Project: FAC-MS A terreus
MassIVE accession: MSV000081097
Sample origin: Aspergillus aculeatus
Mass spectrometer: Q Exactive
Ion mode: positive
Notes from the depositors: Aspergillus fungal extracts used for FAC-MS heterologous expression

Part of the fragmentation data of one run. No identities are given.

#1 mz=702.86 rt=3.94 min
226.9516 10000
158.9642 4180
90.9773 3293
227.9551 272

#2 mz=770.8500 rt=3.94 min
226.9517 10000
158.9643 3018
90.9773 2240
362.9258 308
227.9551 252

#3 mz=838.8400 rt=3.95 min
226.9518 10000
158.9643 2661
90.9773 1829
362.9264 668

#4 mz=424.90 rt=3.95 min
220.9349 10000
90.9773 6475
288.9224 1522
220.1061 457
289.9081 318
221.9381 229
158.9643 205

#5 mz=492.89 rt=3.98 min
220.9347 10000
288.9221 6611
90.9773 4534
158.9642 578
289.9078 450
226.9515 447
220.1060 377
289.9254 309
221.9383 283

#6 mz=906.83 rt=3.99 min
226.9518 10000
158.9643 2393
90.9773 1636
362.9263 984
430.9153 317
294.9390 224

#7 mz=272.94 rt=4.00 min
90.9772 10000
205.0684 5913
227.0503 967
104.9928 699
185.0575 570
74.0972 568
204.9573 520
192.1382 318
105.9961 295

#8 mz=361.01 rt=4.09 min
104.9929 10000
116.9928 1542
172.9801 1393
240.9673 1158
90.9774 562
135.0032 446
62.9826 352
225.9151 254
185.0577 236

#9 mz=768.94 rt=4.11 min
226.9517 10000
240.9673 5610
158.9642 3035
203.0528 2343
90.9773 2335
104.9928 2035
205.0685 1399
330.9365 1169
262.9493 1122
172.9800 806
198.9568 748
242.9254 598
362.9263 555
376.9434 514

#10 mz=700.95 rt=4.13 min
226.9518 10000
240.9674 7031
158.9643 3911
104.9928 3074
90.9773 2754
203.0529 2734
205.0686 2373
172.9800 1561
262.9495 1349
330.9365 977
198.9568 814
376.9424 656
194.9619 647
242.9254 430

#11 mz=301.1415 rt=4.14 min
301.1415 10000
104.9929 2450
245.0789 1175
186.9125 886
164.9306 446
195.9432 427
164.9210 273
172.9800 270
207.9435 214
292.0255 92
143.0319 92
202.7953 84
203.0526 83
73.0059 73

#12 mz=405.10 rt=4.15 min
104.9929 10000
116.9928 3589
135.0032 2179
165.0138 1488
225.0349 840
134.0192 458
165.0021 264
62.9826 219

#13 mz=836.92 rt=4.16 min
226.9517 10000
240.9673 5098
158.9643 3096
203.0529 3059
205.0686 2876
90.9773 1895
104.9928 1654
330.9366 1332
262.9495 1023
172.9800 778
362.9264 773
376.9427 736
398.9245 689
198.9565 634

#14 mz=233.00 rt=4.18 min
104.9928 10000
164.9303 1719
191.1063 293

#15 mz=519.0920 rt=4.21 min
203.0530 10000
104.9929 6714
172.9801 5371
90.9774 5186
158.9644 1880
204.0564 605
116.9928 369

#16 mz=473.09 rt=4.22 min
104.9929 10000
172.9801 6523
134.0192 1559
116.9928 600
186.9957 350
90.9773 278
184.9803 215

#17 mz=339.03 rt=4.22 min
203.0529 10000
104.9929 8901
90.9773 8735
172.9801 3445
158.9644 740
204.0564 546
116.9928 368

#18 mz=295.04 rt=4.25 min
90.9773 10000
227.0504 5132
158.9643 3289
157.0498 1019
160.0347 600
203.0528 323
228.0538 300
104.9928 294

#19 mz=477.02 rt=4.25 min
90.9773 10000
158.9643 8071
226.9518 6611
227.0505 6318
295.0383 936
104.9928 682
206.0462 576
205.0686 530
240.9673 459
228.0540 457
229.9804 306
227.9551 287
159.9676 265
241.9707 237

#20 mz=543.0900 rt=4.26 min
90.9773 10000
104.9928 7622
158.9643 6948
240.9673 6475
226.9518 4011
172.9800 2292
227.0505 1407
116.9927 1142
407.1281 627
135.0031 503
241.9707 455
252.9676 443
198.9568 339
105.9962 267

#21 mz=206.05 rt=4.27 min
206.0462 10000
146.9725 1777
86.0972 920
149.0237 468

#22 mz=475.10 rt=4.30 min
90.9773 10000
158.9643 7759
227.0505 7476
104.9929 5693
226.9518 5137
240.9674 5034
172.9800 3296
407.1282 1190
189.0250 827
116.9927 681
295.0389 412
228.0546 309
105.9961 288
142.9482 262

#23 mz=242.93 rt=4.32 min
203.0531 10000
175.0582 4346
106.9512 3215
104.9929 2345
122.9648 2096
120.9668 994
69.0344 737
61.0406 616
197.0402 560
60.0565 551
184.0644 491
116.9930 479
90.9775 443
105.9962 436

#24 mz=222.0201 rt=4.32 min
203.0529 10000
222.0200 6128
149.0236 2349
204.0563 1199
86.0971 570
61.0405 398
177.0550 382
162.9464 333
118.0867 294
84.0451 224
104.1076 214

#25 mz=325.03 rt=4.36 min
145.0473 10000
203.0529 3467
142.9484 3398
205.0686 706
85.0291 358
124.9379 266

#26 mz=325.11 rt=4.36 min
145.0473 10000
203.0529 3479
142.9484 3000
205.0686 686
85.0291 374
146.0506 338
124.9379 252

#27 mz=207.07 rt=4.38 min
146.9724 10000
207.0726 6678
86.0971 4666
148.9682 750
126.0892 669
87.1005 537
147.9762 497
140.0684 233
67.0162 221

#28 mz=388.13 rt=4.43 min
205.0686 10000
206.0461 3994
206.0718 1544
207.0728 709
207.0499 260

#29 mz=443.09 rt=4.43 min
80.9486 10000
205.0686 7681
82.9456 7202
164.9303 3547
244.8968 748
203.0530 561
206.0462 546
206.0720 496
142.9483 399
130.0866 235
262.9071 231

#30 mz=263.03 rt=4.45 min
203.0529 10000
80.9486 4150
205.0686 3123
82.9456 3108
164.9303 2423
118.0867 763
206.0461 704
142.9483 409
204.0563 231
83.0224 217

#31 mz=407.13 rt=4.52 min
407.1281 10000
143.0317 5625
203.0529 5205
130.0865 4072
228.0479 2246
227.0640 1951
202.0689 1488
227.0507 1461
104.9928 1259
70.0660 819
184.0641 745
164.9303 638
287.0852 600
116.9928 538

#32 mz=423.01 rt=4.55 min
142.9484 10000
205.0687 3044
206.0462 1273
365.1059 721
124.9379 361
80.9487 318
244.0799 284
203.0532 277
245.0751 254
206.0720 237

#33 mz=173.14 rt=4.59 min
173.1400 10000
114.0918 5269
156.1135 4697
113.1078 2283
100.1127 2205
109.1017 2155
128.1437 1366
95.0862 1263
67.0551 1182
115.0870 965
70.0660 922
155.1068 635
137.0599 598
131.1182 490

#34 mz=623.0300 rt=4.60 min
164.9302 10000
80.9486 6172
205.0685 4912
262.9071 4307
244.8966 3157
82.9456 3142
222.8888 916
203.0528 908
206.0459 889
142.9482 886
224.8857 529
263.0270 427
245.0746 339
98.9849 225

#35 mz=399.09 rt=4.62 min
203.0529 10000
180.9042 5127
219.0479 3625
219.0269 2527
205.0686 1501
142.9483 1304
204.0563 917
282.8528 676
222.0198 608
217.0688 486
206.0460 474
240.9962 457
219.0840 425
198.9856 351

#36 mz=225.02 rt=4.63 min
98.9847 10000
150.0268 2299
97.0290 1660
61.0405 1379
105.0340 1292
149.0235 1265
127.0392 546
178.0581 540
95.0861 486
206.0460 434
81.0706 382
109.1016 346
104.9928 334
147.0442 313

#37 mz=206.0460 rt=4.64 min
206.0459 10000
146.9723 2194
149.0234 1943
134.0731 995
86.0971 990
85.0290 969
86.0323 618
187.9170 572

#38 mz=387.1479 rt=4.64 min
205.0685 10000
206.0459 2284
206.0717 1754
207.0726 514
74.0972 276

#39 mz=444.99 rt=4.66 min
164.9303 10000
205.0686 8945
82.9456 7017
80.9486 5088
206.0461 4507
142.9483 3960
244.8967 2825
359.0284 2349
73.0476 1935
91.0580 1536
149.0451 1388
262.9072 1344
206.0720 1041
341.0178 797

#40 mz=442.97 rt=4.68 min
80.9486 10000
82.9456 7769
164.9303 6890
205.0686 6680
130.0866 2258
244.8967 1731
142.9483 837
203.0529 703
262.9073 528
70.0659 393
206.0463 358
98.9849 270
263.0278 207

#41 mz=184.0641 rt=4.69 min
184.0640 10000
104.1075 5967
69.0343 5254
83.0498 1219
85.0291 930
111.0445 912
99.0446 817
147.0653 802
129.0549 793
87.0447 565
61.0292 391
70.0376 315
86.0971 237
71.0499 227

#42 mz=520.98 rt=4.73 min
142.9483 10000
205.0686 3572
158.9222 2089
206.0460 1689
130.0865 920
299.0619 607
300.0621 493
149.0452 467
124.9378 367
222.0202 320
282.0516 300
167.0556 289
203.0526 271
281.0518 244

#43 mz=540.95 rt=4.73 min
164.9303 10000
262.9073 3994
244.8967 2827
142.9483 906
178.9929 903
203.0530 516
85.0292 490
96.9225 345
127.0394 328
245.0758 327
145.0497 290

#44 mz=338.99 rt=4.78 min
158.9222 10000
142.9482 6416
205.0685 2128
61.0405 1766
159.0629 1366
203.0528 854
116.0460 748
116.0710 706
159.0516 696
181.0610 547
204.0563 488
159.0279 443
57.0708 427
157.0838 413

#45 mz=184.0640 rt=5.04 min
184.0642 10000
69.0343 7827
104.1076 6108
83.0499 1909
85.0291 1547
111.0446 1443
99.0447 1230
147.0654 1146
129.0550 1116
87.0448 797
61.0293 576
70.0377 546
166.0502 464
71.0500 380

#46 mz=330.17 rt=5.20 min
215.1069 10000
70.0659 7354
187.1120 5630
116.0710 4990
159.1170 3877
159.0807 3440
169.1013 2920
105.0704 2393
117.0704 1344
216.1102 1158
197.0964 925
330.1699 901
209.1049 814
145.1013 681

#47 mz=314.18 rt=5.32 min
91.0548 10000
149.0235 4065
92.0582 1553
150.0269 729
173.1328 437
201.1277 292
119.0859 261
86.0971 246
132.1022 218

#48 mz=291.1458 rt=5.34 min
102.0555 10000
126.0665 8301
144.0770 3577
291.1452 2360
102.0667 2281
273.1347 1520
131.0494 1214
125.0825 692
221.1174 505
129.0185 499
162.0874 494
206.0462 424
148.0759 388
193.1226 367

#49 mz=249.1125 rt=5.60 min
161.0963 10000
231.1019 3342
118.0781 3096
203.1070 2759
189.0913 2734
150.0678 2124
160.1249 1956
176.1199 1238
133.1015 1030
158.9616 966
186.1128 945
204.1234 861
164.9302 860
207.1017 759

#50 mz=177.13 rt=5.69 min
149.0235 10000
177.1276 2334
128.9510 1431
150.0268 935
59.0500 833
135.9455 671
143.0704 477
114.9719 404
101.0602 354
159.0807 332
158.9615 327
96.9615 299
159.9460 298
107.9509 261

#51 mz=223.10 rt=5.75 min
149.0235 10000
177.0548 1890
165.0548 1367
60.0816 1080
61.0405 1036
150.0268 662
147.0442 285
123.0444 283
144.0657 201

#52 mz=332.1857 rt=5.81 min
116.0710 10000
70.0659 9922
199.1119 5371
175.1119 4136
217.1225 3296
189.1275 3281
171.1169 2781
187.1119 2477
83.0498 1243
189.0913 928
159.1170 838
147.1169 816
111.0445 699
188.0833 699

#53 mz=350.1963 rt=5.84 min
116.0710 10000
70.0659 4939
74.0972 2227
189.1276 865
217.1226 739
175.1120 737
350.1960 561
117.0743 406
171.1170 299
177.0911 252
157.1015 225
199.1120 213

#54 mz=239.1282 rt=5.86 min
163.0755 10000
105.0340 9185
59.0500 3359
91.0549 1780
102.1283 930
164.0790 768
89.0603 750
95.0861 573
119.0860 569
81.0706 476
149.9725 470
61.0405 430
106.0373 428
109.1017 423

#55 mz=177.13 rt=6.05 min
149.0235 10000
177.1276 2438
128.9510 1166
150.0268 962
59.0500 894
159.9460 687
135.9455 585
114.9719 377
101.0603 328
159.0807 319
158.9616 287
96.9616 279
131.0858 255
159.1170 241

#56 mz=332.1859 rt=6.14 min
116.0711 10000
70.0660 9873
199.1121 5024
175.1120 4128
217.1227 3286
189.1277 3203
171.1171 2668
187.1121 2423
83.0499 1246
189.0915 981
212.9249 923
147.1169 851
111.0446 809
159.1171 807

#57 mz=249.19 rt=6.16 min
161.0963 10000
118.0781 3389
150.0678 2634
231.1019 2292
160.1249 2168
189.0913 2069
203.1069 1895
176.1199 1143
162.0996 826
133.1015 790
177.9673 621
207.1021 540
158.9615 508
61.0405 460

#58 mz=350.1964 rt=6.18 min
116.0710 10000
70.0659 5225
74.0972 3118
189.1276 820
175.1120 766
217.1225 762
350.1963 587
117.0743 485
171.1170 308
177.0911 267
157.1014 253
199.1120 224
235.1332 220

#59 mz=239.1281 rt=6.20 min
163.0755 10000
105.0340 8916
59.0500 3389
91.0549 1648
164.0789 865
89.0604 779
95.0861 654
119.0859 612
149.9725 609
106.0374 501
109.1017 479
81.0706 460
90.9483 454
195.1230 449

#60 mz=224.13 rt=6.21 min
149.0236 10000
150.0269 1943
224.1284 1884
165.0549 1844
177.0549 1730
60.0817 1444
61.0405 649
105.0340 536
123.0444 490
147.0443 453
178.0582 446
107.9509 353
90.9483 301
74.0972 234
